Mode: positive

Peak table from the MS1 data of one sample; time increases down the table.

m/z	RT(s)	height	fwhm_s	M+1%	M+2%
303.201	23	7.9e3	2	-	-
276.116	23	7.6e3	2	-	-
603.301	23	7.5e3	1	-	-
373.219	23	7.3e3	1	-	-
428.288	23	6.8e3	1	-	-
364.195	23	6.7e3	2	-	-
346.212	23	5.9e3	2	-	-
330.062	23	5.7e3	3	-	-
461.273	24	3.5e4	1	24	-
374.207	24	3.1e4	1	-	-
125.069	24	2.1e4	2	-	-
112.048	24	2.0e4	2	-	-
188.127	24	1.7e4	1	19	-
170.073	24	1.5e4	1	-	-
176.124	24	1.5e4	2	-	-
343.209	24	1.2e4	2	-	-
327.067	24	1.1e4	2	-	-
314.081	24	1.0e4	2	-	-
194.045	24	9.3e3	2	-	-
346.041	24	8.0e3	2	-	-
217.116	24	7.9e3	1	-	-
186.111	24	6.6e3	2	-	-
324.056	24	6.5e3	2	-	-
405.202	24	6.3e3	2	-	-
484.119	24	6.3e3	1	-	-
432.246	24	6.1e3	1	-	-
334.120	24	6.0e3	2	-	-
867.240	24	5.8e3	2	-	-
139.085	24	5.7e3	2	-	-
273.004	24	5.6e3	2	-	-
111.053	24	5.4e3	2	-	-
386.238	24	5.2e3	1	-	-
499.115	24	5.0e3	2	-	-
146.025	24	1.2e4	1	-	-
174.147	24	9.1e3	2	-	-
147.111	24	6.6e3	7	-	-
414.969	24	5.6e3	4	-	-
204.380	24	2.2e4	2	-	-
145.048	24	1.5e4	2	-	-
316.994	25	1.5e4	8	-	-
